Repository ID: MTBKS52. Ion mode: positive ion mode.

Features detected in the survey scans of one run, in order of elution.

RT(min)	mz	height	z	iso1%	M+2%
4.38	169.978	1.6e1	-	-	-
4.39	105.034	6.6e1	-	-	-
4.39	427.038	4.2e1	-	-	-
4.39	578.133	1.7e1	-	-	-
4.40	111.983	2.8e1	-	-	-
4.41	657.154	2.3e1	-	-	-
4.41	819.176	1.7e1	-	-	-
4.42	482.233	6.4e1	-	-	-
4.42	683.082	2.3e1	-	-	-
4.43	648.170	4.1e1	-	-	-
4.43	676.085	1.9e1	-	-	-
4.44	536.795	2.2e1	-	-	-
4.45	1124.199	2.7e1	-	-	-
4.46	1123.212	4.1e1	-	-	-
4.48	580.161	3.6e1	-	-	-
4.48	157.999	1.5e1	-	-	-
4.48	154.990	1.4e1	-	-	-
4.49	736.745	3.6e1	3	142	-
4.52	596.170	4.7e1	-	-	-
4.52	186.957	4.2e1	-	-	-
4.52	596.158	5.3e1	1	31	-
4.52	686.134	2.7e1	-	-	-
4.52	100.506	1.2e1	-	-	-
4.53	716.144	3.5e1	-	-	-
4.53	668.130	1.2e1	-	-	-
4.54	231.085	3.1e1	-	-	-
4.54	112.013	3.0e1	-	-	-
4.55	154.978	1.4e1	-	-	-
4.57	350.207	4.5e1	-	-	-
4.57	423.112	1.1e1	-	-	-
4.57	115.967	2.2e1	-	-	-
4.57	112.017	1.9e1	-	-	-
4.58	186.954	5.8e1	-	-	-
4.58	114.075	1.1e1	-	-	-
4.59	579.165	5.3e1	-	-	-
4.59	577.148	3.5e1	-	-	-
4.59	111.981	2.5e1	-	-	-
4.59	302.206	1.7e1	-	-	-
4.59	100.511	1.5e1	-	-	-
4.60	131.973	1.0e1	-	-	-
4.62	581.148	5.2e1	1	29	-
4.62	356.226	3.4e1	-	-	-
4.62	115.962	1.6e1	-	-	-
4.62	591.177	1.3e1	-	-	-
4.63	401.157	2.3e1	-	-	-
4.63	182.980	2.1e1	-	-	-
4.63	169.976	1.9e1	-	-	-
4.64	193.084	5.5e1	-	-	-
4.65	341.138	4.8e1	-	-	-
4.65	331.087	4.6e1	-	-	-
4.65	1338.299	3.2e1	-	-	-
4.65	685.164	2.5e1	-	-	-
4.65	683.118	1.6e1	-	-	-
4.66	593.152	5.5e1	-	-	-
4.67	600.064	1.7e1	-	-	-
4.68	143.958	1.5e1	-	-	-
4.69	501.047	4.7e1	-	-	-
4.72	159.960	1.4e1	-	-	-
4.74	110.018	2.5e1	-	-	-
4.74	111.984	2.4e1	-	-	-
4.76	169.977	2.1e1	-	-	-
4.76	115.963	1.9e1	-	-	-
4.76	177.054	1.5e1	-	-	-
4.77	595.171	6.4e1	-	-	-
4.77	171.989	1.7e1	-	-	-
4.77	344.255	1.3e1	-	-	-
4.77	159.963	1.2e1	-	-	-
4.78	126.956	1.2e1	-	-	-
4.78	117.937	1.2e1	-	-	-
4.80	186.957	5.7e1	-	-	-
4.81	578.156	1.9e1	-	-	-
4.82	111.018	5.9e1	-	-	-
4.82	596.169	2.0e1	-	-	-
4.82	114.968	1.6e1	-	-	-
4.83	207.063	3.3e1	-	-	-
4.84	171.998	2.0e1	-	-	-
4.84	184.981	1.1e1	-	-	-
4.85	530.044	2.2e1	-	-	-
4.85	157.998	1.7e1	-	-	-
4.85	500.115	2.8e1	-	-	-
4.85	531.054	2.2e1	-	-	-
4.86	576.065	3.1e1	-	-	-
4.87	177.056	4.1e1	-	-	-
4.88	825.127	5.7e1	-	-	-
4.88	827.135	2.1e1	-	-	-
4.88	100.507	1.5e1	-	-	-
4.88	115.964	1.4e1	-	-	-
4.90	625.165	2.6e1	-	-	-
4.91	141.961	5.4e1	-	-	-
4.91	669.135	1.2e1	-	-	-
4.92	463.117	1.6e1	-	-	-
4.92	641.168	1.1e1	-	-	-
4.93	789.146	2.1e1	-	-	-
4.93	207.062	1.1e1	-	-	-
4.93	303.878	1.1e1	-	-	-
4.94	114.973	1.4e1	-	-	-
4.94	117.958	1.0e1	-	-	-
4.95	712.233	3.4e1	-	-	-
4.96	579.167	2.8e1	-	-	-
4.96	154.991	2.0e1	-	-	-
